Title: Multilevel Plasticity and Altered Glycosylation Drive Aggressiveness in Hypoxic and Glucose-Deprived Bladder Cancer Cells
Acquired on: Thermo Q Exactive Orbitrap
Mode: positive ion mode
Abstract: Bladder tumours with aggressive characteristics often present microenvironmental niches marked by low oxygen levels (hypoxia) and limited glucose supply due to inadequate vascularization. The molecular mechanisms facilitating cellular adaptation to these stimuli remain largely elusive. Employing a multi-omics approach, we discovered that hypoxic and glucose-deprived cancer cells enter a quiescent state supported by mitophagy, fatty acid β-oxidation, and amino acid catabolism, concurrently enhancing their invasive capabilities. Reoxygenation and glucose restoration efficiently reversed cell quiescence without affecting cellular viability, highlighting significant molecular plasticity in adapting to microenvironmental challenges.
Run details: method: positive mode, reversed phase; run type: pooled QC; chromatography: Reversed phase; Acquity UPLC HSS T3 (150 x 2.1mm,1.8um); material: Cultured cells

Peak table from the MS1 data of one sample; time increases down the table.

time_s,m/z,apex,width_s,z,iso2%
50,82.066,1.1e5,5,-,-
50,304.022,1.0e5,6,-,-
51,173.042,3.5e5,5,-,-
51,131.118,3.4e5,5,-,-
51,104.078,3.2e5,9,-,-
51,263.146,2.1e5,5,-,-
51,221.154,2.1e5,94,-,-
51,201.928,1.3e5,9,-,-
51,97.029,1.0e5,9,-,-
51,101.097,9.1e4,8,-,-
51,332.095,8.8e4,6,-,-
53,72.082,3.3e5,4,-,-
53,150.055,3.3e5,4,-,-
53,322.077,3.1e5,5,-,-
53,203.139,3.1e5,4,-,-
53,450.021,3.1e5,4,-,-
53,386.047,2.7e5,4,-,-
53,284.099,2.6e5,4,-,-
53,347.025,2.5e5,5,-,-
53,179.049,2.3e5,4,-,-
53,104.071,2.2e5,14,-,-
53,144.102,2.0e5,6,-,-
53,168.066,1.8e5,4,-,-
53,307.083,1.5e5,4,-,-
53,121.029,1.4e5,12,-,-
53,277.103,1.3e5,5,-,-
53,170.118,1.3e5,10,-,-
53,136.031,1.1e5,10,-,-
53,119.050,1.1e5,18,-,-
53,140.011,1.0e5,9,-,-
53,153.055,8.3e4,10,-,-
53,512.476,7.7e4,17,-,-
54,252.109,3.4e5,8,-,-
54,136.112,2.7e5,8,-,-
54,217.105,2.6e5,6,-,-
54,136.012,1.8e5,38,-,-
54,210.149,1.1e5,5,-,-
54,83.061,9.7e4,18,-,-
55,128.144,3.3e5,5,-,-
55,262.888,2.4e5,10,-,-
55,278.862,1.7e5,12,-,-
55,205.195,1.4e5,397,-,-
55,195.123,1.1e5,9,-,-
55,117.103,1.0e5,16,-,-
55,284.870,8.6e4,10,-,-
55,294.835,6.3e4,7,-,-
55,181.159,5.8e4,10,-,-
55,251.185,4.9e4,8,-,-
57,234.947,3.1e5,12,-,-
57,115.076,3.1e5,382,-,-
57,218.975,2.5e5,9,-,-
57,135.980,1.7e5,12,-,-
57,156.984,1.7e5,12,-,-
57,229.907,1.6e5,12,-,-
57,313.879,1.5e5,10,-,-
57,291.897,1.4e5,8,-,-
57,291.907,1.3e5,10,-,-
57,195.959,1.3e5,17,-,-
57,177.948,1.3e5,13,-,-
57,130.159,1.1e5,13,-,-
57,275.925,1.0e5,7,-,-
57,99.013,9.7e4,13,-,-
57,202.997,8.2e4,9,-,-
57,140.115,7.1e4,64,-,-
57,139.020,6.9e4,13,-,-
57,158.981,5.5e4,8,-,-
58,117.955,1.2e5,16,-,-
58,163.956,1.1e5,9,-,-
58,126.983,9.8e4,8,-,-
58,143.004,7.5e4,10,-,-
58,233.950,6.9e4,9,-,-
58,273.167,6.6e4,18,-,-
59,218.984,2.7e5,13,-,-
59,99.014,2.1e5,9,-,-
59,192.933,2.1e5,24,-,-
59,145.990,2.1e5,13,-,-
59,171.959,2.0e5,18,-,-
59,211.941,2.0e5,22,-,-
59,174.034,1.9e5,10,-,-
59,141.006,1.4e5,16,-,-
59,116.029,1.3e5,13,-,-
59,125.039,1.2e5,10,-,-
59,203.007,1.0e5,13,-,-
59,233.959,9.7e4,18,-,-
59,190.990,6.6e4,8,-,-
59,191.935,5.8e4,12,-,-
61,195.968,2.6e5,22,-,-
61,169.006,1.1e5,10,-,-
61,90.009,1.1e5,5,-,-
61,173.957,1.1e5,17,-,-
61,170.961,9.8e4,17,-,-
61,170.012,7.1e4,7,-,-
61,215.902,7.1e4,8,-,-
61,210.944,4.5e4,7,-,-
62,130.933,3.3e5,25,-,-
62,97.515,2.5e5,16,-,-
62,94.046,2.1e5,13,-,-
62,109.522,2.1e5,12,-,-
62,93.013,1.9e5,16,-,-
62,136.034,1.4e5,17,-,-
62,104.964,1.2e5,16,-,-
62,86.026,1.1e5,9,-,-
62,148.944,1.0e5,24,-,-
62,110.522,9.1e4,9,-,-
62,77.999,5.8e4,13,-,-
62,141.033,5.6e4,8,-,-
63,99.014,2.4e5,9,-,-
63,145.035,2.2e5,13,-,-
63,151.937,2.0e5,24,-,-
63,153.993,1.7e5,13,-,-
63,152.995,1.3e5,13,-,-
63,129.935,1.1e5,22,-,-
63,299.914,8.5e4,16,-,-
63,109.023,7.7e4,7,-,-
63,299.905,7.2e4,14,-,-
63,112.979,7.1e4,8,-,-
63,119.988,7.0e4,9,-,-
63,133.008,6.0e4,9,-,-
63,271.188,5.4e4,14,-,-
65,199.130,1.2e5,18,-,-
65,88.510,1.1e5,14,-,-
65,113.959,9.6e4,8,-,-
65,117.991,7.7e4,17,-,-
65,161.039,7.5e4,13,-,-
65,83.039,7.1e4,8,-,-
65,142.035,6.8e4,13,-,-
65,237.146,6.4e4,12,-,-
65,199.975,6.0e4,7,-,-
65,149.019,5.7e4,10,-,-
66,90.009,1.3e5,12,-,-
66,173.985,1.3e5,26,-,-
66,132.930,1.2e5,29,-,-
66,158.998,7.5e4,9,-,-
67,224.948,3.0e5,13,-,-
67,122.020,2.6e5,85,-,-
67,162.993,1.9e5,16,-,-
67,186.009,1.6e5,17,-,-
67,224.939,1.2e5,20,-,-
67,175.942,7.9e4,9,-,-
67,222.960,6.9e4,11,-,-
67,92.523,6.8e4,10,-,-
67,215.125,6.7e4,16,-,-
67,261.888,5.9e4,7,-,-
67,120.030,4.5e4,8,-,-
68,157.083,1.7e5,21,-,-
68,191.104,6.4e4,12,-,-
68,142.967,5.5e4,10,-,-
70,210.933,3.5e5,13,-,-
70,317.115,3.3e5,17,-,-
70,146.165,1.6e5,13,-,-
70,170.982,1.2e5,16,-,-
70,101.004,1.2e5,17,-,-
70,275.009,1.1e5,9,-,-
70,148.933,8.6e4,17,-,-
70,203.223,8.2e4,8,-,-
70,293.855,8.0e4,7,-,-
70,189.959,7.8e4,7,-,-
70,218.051,7.0e4,14,-,-
70,265.023,6.9e4,8,-,-
70,171.100,6.2e4,20,-,-
70,214.003,6.0e4,9,-,-
70,284.834,5.0e4,5,-,-
71,136.931,1.8e5,27,-,-
71,294.863,1.5e5,13,-,-
71,83.086,9.9e4,209,-,-
71,252.980,6.5e4,9,-,-
71,257.042,6.4e4,12,-,-
71,264.029,5.9e4,7,-,-
71,160.972,5.9e4,8,-,-
71,246.946,5.3e4,7,-,-
72,85.065,1.9e5,73,-,-
72,129.954,1.5e5,26,-,-
72,129.127,1.4e5,63,-,-
72,145.966,1.3e5,43,-,-
72,141.914,9.3e4,53,-,-
72,127.021,7.9e4,69,-,-
72,88.024,7.8e4,14,-,-
72,117.091,6.9e4,54,-,-
72,190.987,6.4e4,8,-,-
72,238.927,5.9e4,5,-,-
72,128.946,5.1e4,7,-,-
72,245.211,5.0e4,5,-,-
74,195.065,2.9e5,437,-,-
74,153.127,2.6e5,393,-,-
74,90.948,2.4e5,34,-,-
74,111.044,2.4e5,339,-,-
74,154.942,2.3e5,22,-,-
74,111.117,2.1e5,412,-,-
74,149.961,1.7e5,13,-,-
74,133.101,1.7e5,39,-,-
74,105.935,1.5e5,14,-,-
74,116.986,1.3e5,34,-,-
74,176.972,1.2e5,43,-,-
74,95.086,1.2e5,174,-,-
74,112.007,1.2e5,222,-,-
74,172.953,9.3e4,30,-,-
74,117.935,9.1e4,8,-,-
74,106.943,8.7e4,12,-,-
74,186.956,8.4e4,23,-,-
74,90.092,8.3e4,70,-,-
